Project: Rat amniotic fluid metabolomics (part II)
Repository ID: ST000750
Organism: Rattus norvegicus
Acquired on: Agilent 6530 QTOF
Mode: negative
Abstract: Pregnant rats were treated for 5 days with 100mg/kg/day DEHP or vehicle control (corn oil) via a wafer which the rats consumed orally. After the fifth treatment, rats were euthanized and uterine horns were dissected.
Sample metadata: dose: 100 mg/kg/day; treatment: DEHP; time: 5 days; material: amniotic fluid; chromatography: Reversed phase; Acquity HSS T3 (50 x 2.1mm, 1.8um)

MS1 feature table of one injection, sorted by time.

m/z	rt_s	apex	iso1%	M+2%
260.899	1572	1.8e3	-	-
293.782	1572	1.1e3	-	-
174.877	1572	1.0e3	-	-
173.958	1573	1.3e3	-	-
509.288	1573	1.1e3	42	-
246.886	1574	1.1e3	-	-
271.836	1574	1.3e3	-	-
149.994	1575	2.6e3	-	-
248.963	1575	2.2e3	-	-
233.027	1575	1.3e3	-	-
244.983	1575	9.9e2	-	-
291.788	1575	1.0e3	-	-
180.974	1575	9.5e2	-	-
284.878	1576	4.7e3	-	-
465.304	1576	9.7e2	34	-
285.876	1576	1.3e3	-	-
222.843	1577	1.2e3	-	-
246.889	1577	1.2e3	-	-
289.832	1577	1.1e3	-	-
218.957	1578	1.6e3	-	-
189.917	1579	9.5e2	-	-
209.834	1579	1.6e3	-	-
268.854	1579	1.2e3	-	-
201.886	1580	3.1e3	-	-
260.904	1580	1.5e3	-	-
195.852	1580	1.1e3	-	-
138.894	1581	1.6e3	-	-
822.639	1581	1.5e3	-	-
967.635	1581	1.1e3	-	-
889.628	1581	1.1e3	-	-
961.618	1582	1.3e3	65	-
918.607	1582	1.0e3	38	-
352.917	1582	9.8e2	-	-
917.608	1582	1.5e3	58	27
899.647	1583	3.0e3	55	18
823.634	1583	1.4e3	-	-
821.633	1583	3.0e3	-	-
232.912	1583	1.5e3	-	-
195.848	1583	1.4e3	-	-
158.890	1583	1.0e3	-	-
191.861	1584	3.0e3	-	-
232.914	1584	1.4e3	-	-
132.873	1585	2.3e3	-	-
260.900	1585	1.4e3	-	-
195.811	1586	1.8e3	-	-
169.834	1586	1.1e3	-	-
278.873	1586	1.0e3	-	-
199.805	1587	1.1e3	-	-
268.856	1587	1.1e3	-	-
167.837	1588	1.1e3	-	-
159.947	1588	2.3e3	-	-
192.927	1588	1.8e3	-	-
149.919	1588	1.7e3	-	-
193.943	1588	9.3e2	-	-
160.842	1589	2.2e3	-	-
138.894	1589	1.8e3	-	-
352.917	1589	1.4e3	-	-
172.870	1589	1.3e3	-	-
983.623	1589	1.3e3	-	-
189.917	1589	1.2e3	-	-
115.921	1589	3.5e3	-	-
987.632	1589	3.1e3	58	26
115.953	1589	2.2e3	-	-
130.878	1589	1.6e3	-	-
256.236	1589	1.2e3	-	-
173.928	1590	5.0e3	-	-
943.623	1590	2.8e3	65	26
993.650	1590	2.4e3	61	25
915.634	1590	1.9e3	74	60
182.899	1590	1.6e3	-	-
203.972	1590	1.3e3	-	-
289.918	1590	1.2e3	-	-
268.852	1591	1.5e3	-	-
690.604	1591	1.5e3	55	-
362.945	1591	1.0e3	-	-
680.576	1591	4.6e3	45	39
165.895	1592	2.3e3	-	-
207.923	1592	1.7e3	-	-
929.618	1592	1.1e3	-	-
834.629	1592	9.5e2	-	-
215.875	1592	9.8e2	-	-
231.930	1593	1.0e3	-	-
629.493	1593	1.3e3	46	-
248.962	1594	2.1e3	-	-
310.930	1595	1.8e3	-	-
269.840	1596	1.1e3	-	-
756.356	1596	9.4e2	44	36
268.856	1596	1.2e3	-	-
197.809	1597	1.4e3	-	-
293.783	1597	1.1e3	-	-
215.872	1597	9.5e2	-	-
169.835	1597	9.4e2	-	-
291.789	1597	1.1e3	-	-
508.877	1597	9.8e2	-	-
278.895	1598	1.0e3	-	-
339.200	1598	4.4e3	28	-
285.876	1598	1.3e3	-	-
245.893	1598	1.2e3	-	-
271.838	1599	1.3e3	-	-
328.891	1600	9.6e2	-	-
222.842	1601	1.2e3	-	-
270.851	1601	9.3e2	-	-
285.878	1602	1.7e3	-	-
189.916	1602	1.1e3	-	-
174.879	1602	9.6e2	-	-
259.871	1602	2.0e3	-	-
195.811	1603	1.0e3	-	-
233.862	1603	9.4e2	-	-
378.918	1604	1.3e3	-	-
218.960	1604	1.5e3	-	-
268.854	1604	1.2e3	-	-
219.836	1605	1.2e3	-	-
246.890	1605	1.1e3	-	-
207.924	1605	9.4e2	-	-
291.787	1606	1.2e3	-	-
270.849	1606	1.2e3	-	-
291.790	1606	1.0e3	-	-
249.844	1607	2.2e3	-	-
201.883	1608	2.5e3	-	-
184.908	1608	1.1e3	-	-
195.838	1608	1.0e3	-	-
232.909	1609	1.4e3	-	-
260.902	1610	1.6e3	-	-
248.963	1610	1.9e3	-	-
201.881	1611	2.0e3	-	-
465.304	1611	1.2e3	-	-
379.268	1612	1.4e3	-	-
218.961	1613	1.1e3	-	-
967.004	1613	1.0e3	-	-
655.506	1613	1.0e3	56	43
328.886	1613	1.0e3	-	-
278.896	1613	9.5e2	-	-
232.914	1614	1.5e3	-	-
190.905	1614	1.2e3	-	-
174.878	1614	9.3e2	-	-
679.505	1615	1.0e3	68	-
372.901	1616	1.4e3	-	-
833.676	1616	1.3e3	-	-
189.913	1616	1.0e3	-	-
328.889	1616	9.3e2	-	-
298.860	1616	1.2e3	-	-
222.844	1616	1.1e3	-	-
414.888	1617	1.1e3	-	-
268.853	1617	1.1e3	-	-
293.782	1618	1.0e3	-	-
508.873	1618	1.0e3	-	-
165.896	1618	1.8e3	-	-
231.870	1618	1.7e3	-	-
245.892	1618	1.4e3	-	-
246.888	1619	1.3e3	-	-
289.832	1621	1.3e3	-	-
215.873	1621	1.0e3	-	-
845.677	1622	2.2e3	-	-
482.875	1622	1.1e3	-	-
115.951	1622	1.1e3	-	-
173.928	1622	2.8e3	-	-
203.885	1622	1.5e3	-	-
245.894	1622	1.3e3	-	-
291.789	1622	1.1e3	-	-
195.812	1623	1.2e3	-	-
859.691	1623	3.2e3	-	-
860.696	1625	1.7e3	31	-
199.852	1625	1.9e3	-	-
245.891	1625	1.4e3	-	-
352.917	1626	1.1e3	-	-
184.911	1627	1.1e3	-	-
260.899	1627	1.3e3	-	-
102.937	1628	5.0e3	-	-
246.890	1628	1.2e3	-	-
189.919	1628	1.0e3	-	-
165.895	1629	1.5e3	-	-
190.903	1630	1.3e3	-	-
138.893	1630	1.2e3	-	-
298.862	1630	1.1e3	-	-
174.877	1630	9.6e2	-	-
291.787	1631	1.2e3	-	-
189.911	1632	9.6e2	-	-
207.922	1632	9.3e2	-	-
225.800	1632	9.3e2	-	-
942.636	1633	4.1e3	61	31
846.664	1633	2.8e3	56	47
856.689	1633	2.4e3	66	-
138.895	1633	1.5e3	-	-
248.964	1634	1.4e3	-	-
858.691	1634	9.4e2	-	-
245.893	1635	1.2e3	-	-
199.851	1636	2.5e3	-	-
414.890	1636	1.2e3	-	-
260.902	1637	1.4e3	-	-
298.859	1637	1.2e3	-	-
228.879	1637	1.0e3	-	-
222.841	1639	1.3e3	-	-
184.908	1639	9.3e2	-	-
666.606	1641	1.2e3	47	-
218.960	1641	4.8e3	-	-
149.994	1641	1.8e3	-	-
287.836	1641	1.6e3	-	-
102.938	1642	4.6e3	-	-
752.551	1642	2.9e3	70	22
656.578	1642	1.3e3	48	52
